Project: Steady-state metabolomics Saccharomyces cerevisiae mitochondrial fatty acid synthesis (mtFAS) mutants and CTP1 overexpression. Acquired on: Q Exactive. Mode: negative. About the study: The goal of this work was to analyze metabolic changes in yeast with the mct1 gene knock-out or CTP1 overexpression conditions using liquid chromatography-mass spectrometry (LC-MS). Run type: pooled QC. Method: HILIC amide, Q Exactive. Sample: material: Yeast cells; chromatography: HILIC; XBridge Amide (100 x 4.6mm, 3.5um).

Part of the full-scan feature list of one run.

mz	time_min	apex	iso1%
268.095	2.05	2.0e6	-
280.132	2.05	2.0e6	-
305.127	2.05	1.9e6	-
263.105	2.05	1.9e6	-
291.111	2.05	1.9e6	-
199.099	2.05	1.9e6	-
296.126	2.05	1.8e6	-
231.089	2.05	1.6e6	-
319.143	2.05	1.5e6	-
188.083	2.05	1.5e6	-
229.121	2.05	1.5e6	-
231.100	2.05	1.5e6	-
160.088	2.05	1.5e6	-
303.111	2.05	1.4e6	-
227.094	2.05	1.4e6	-
294.111	2.05	1.4e6	-
163.099	2.05	1.4e6	-
254.105	2.05	1.4e6	-
268.132	2.05	1.4e6	-
258.099	2.05	1.4e6	-
185.058	2.05	1.3e6	-
242.068	2.05	1.3e6	-
209.083	2.05	1.3e6	-
323.137	2.05	1.3e6	-
309.122	2.05	1.3e6	-
306.111	2.05	1.3e6	-
331.144	2.05	1.3e6	-
228.101	2.05	1.3e6	-
321.122	2.05	1.3e6	-
279.100	2.05	1.3e6	-
317.127	2.05	1.2e6	-
289.095	2.05	1.2e6	-
285.110	2.05	1.2e6	-
186.086	2.05	1.2e6	-
252.089	2.05	1.1e6	-
213.053	2.05	1.1e6	-
174.087	2.05	1.1e6	-
242.116	2.05	1.1e6	-
136.015	2.05	1.5e6	-
130.029	2.05	1.5e6	-
185.071	2.05	1.4e6	-
183.031	2.05	1.2e6	-
133.016	2.05	1.2e6	-
155.037	2.06	6.8e6	-
118.005	2.06	2.7e6	-
186.042	2.06	1.8e6	-
175.026	2.06	1.3e6	-
82.041	2.07	4.4e6	-
253.145	2.07	1.6e6	-
399.194	2.07	1.2e6	-
157.124	2.07	3.7e6	-
315.100	2.08	8.3e6	17
357.113	2.08	1.5e6	-
579.086	2.08	5.5e6	-
144.046	2.08	4.8e6	-
313.238	2.08	3.5e6	23
187.134	2.08	2.3e6	-
257.212	2.08	1.8e6	-
114.937	2.08	1.7e6	-
533.239	2.08	1.4e6	-
431.258	2.08	1.2e6	-
223.091	2.08	1.1e6	-
108.046	2.08	1.1e6	-
643.435	2.08	1.1e6	-
174.056	2.09	6.3e6	-
297.161	2.09	1.2e6	-
81.046	2.09	4.3e6	-
160.071	2.09	1.7e6	-
190.110	2.09	1.2e6	-
277.122	2.09	1.2e6	-
137.084	2.09	1.2e6	-
582.270	2.10	1.5e6	-
483.273	2.10	1.4e6	-
106.046	2.10	1.4e6	-
134.056	2.10	1.3e6	-
459.312	2.10	1.3e6	-
149.061	2.10	7.3e6	-
82.041	2.10	6.1e6	-
143.108	2.10	3.3e6	-
243.196	2.10	3.0e6	-
151.099	2.10	2.2e6	-
433.307	2.10	2.0e6	-
213.150	2.10	1.7e6	-
235.088	2.11	1.4e6	-
165.056	2.11	1.3e6	-
211.099	2.12	1.3e6	-
82.030	2.12	6.1e6	-
124.056	2.12	1.3e6	-
275.069	2.13	2.8e6	-
285.207	2.13	2.3e6	-
443.171	2.13	1.7e6	-
604.399	2.13	1.1e6	-
506.325	2.13	6.3e6	28
82.030	2.13	4.6e6	-
714.508	2.13	4.0e6	40
686.477	2.13	3.9e6	42
771.530	2.13	3.9e6	48
805.488	2.13	3.7e6	45
457.332	2.13	3.2e6	27
788.545	2.13	2.2e6	66
225.008	2.13	1.9e6	-
353.161	2.13	1.3e6	-
632.430	2.13	1.3e6	-
833.519	2.13	1.2e6	-
171.103	2.13	1.2e6	-
774.529	2.14	7.2e6	54
835.535	2.14	5.5e6	45
580.362	2.14	5.3e6	-
753.456	2.14	5.2e6	40
723.409	2.14	4.5e6	43
464.278	2.14	2.7e6	-
697.394	2.14	2.3e6	43
564.350	2.14	2.2e6	-
302.985	2.14	2.2e6	-
692.451	2.14	1.8e6	51
211.088	2.14	1.8e6	-
480.299	2.14	1.7e6	-
355.176	2.14	1.7e6	-
167.062	2.14	1.6e6	-
720.483	2.14	1.4e6	39
361.106	2.14	1.1e6	-
779.472	2.14	2.4e6	39
751.441	2.14	2.4e6	54
640.347	2.14	2.2e6	-
599.321	2.14	1.6e6	-
758.498	2.14	1.4e6	55
480.311	2.15	1.2e6	-
563.347	2.15	7.9e6	-
567.350	2.15	5.1e6	-
730.467	2.15	2.3e6	39
802.561	2.15	1.8e6	54
522.284	2.16	7.7e6	25
452.280	2.16	3.4e6	24
540.332	2.16	3.3e6	26
496.269	2.16	2.8e6	30
397.060	2.16	2.2e6	-
297.127	2.16	2.2e6	-
578.219	2.16	1.8e6	-
573.295	2.16	1.6e6	-
537.331	2.16	1.4e6	-
581.365	2.16	1.4e6	-
435.252	2.16	1.1e6	-
554.347	2.16	1.1e6	-
81.046	2.18	1.7e6	-
612.315	2.19	4.0e6	28
407.220	2.19	3.4e6	-
528.286	2.19	2.1e6	-
297.144	2.19	2.1e6	-
550.188	2.19	2.0e6	-
85.030	2.19	1.1e6	-
554.310	2.19	2.6e6	33
558.332	2.19	1.5e6	-
297.121	2.19	1.4e6	-
341.144	2.19	1.2e6	-
98.025	2.20	1.8e6	-
154.062	2.20	1.1e6	-
540.320	2.21	3.0e6	-
82.041	2.21	2.7e6	-
512.299	2.21	2.1e6	-
192.078	2.21	1.1e6	-
335.108	2.22	2.8e6	-
81.046	2.23	3.0e6	-
82.041	2.23	2.8e6	-
134.895	2.25	7.4e6	-
82.041	2.25	3.3e6	-
139.052	2.25	1.7e6	-
424.247	2.25	1.4e6	-
241.073	2.25	1.3e6	-
82.030	2.26	5.0e6	-
178.062	2.26	2.4e6	-
219.089	2.26	1.5e6	-
121.041	2.26	5.7e6	-
176.083	2.26	2.8e6	-
91.034	2.26	2.2e6	-
131.062	2.26	1.8e6	-
129.046	2.26	1.8e6	-
103.031	2.26	1.4e6	-
227.094	2.26	1.1e6	-
127.052	2.26	1.1e6	-
141.021	2.27	2.3e6	-
130.046	2.27	2.3e6	-
340.140	2.28	7.2e6	-
134.895	2.28	6.9e6	-
136.892	2.28	2.1e6	-
101.025	2.28	2.3e6	-
273.089	2.28	2.3e6	27
345.145	2.28	1.1e6	-
180.078	2.29	1.7e6	-
344.143	2.29	6.5e6	-
164.065	2.29	3.3e6	-
97.041	2.30	5.3e6	-
81.046	2.30	3.8e6	-
82.041	2.30	3.9e6	-
136.892	2.31	5.1e6	-
397.060	2.31	4.6e6	-
335.108	2.31	2.4e6	-
115.921	2.31	2.0e6	-
135.895	2.31	1.9e6	-
82.030	2.32	5.0e6	-
81.046	2.32	3.7e6	-
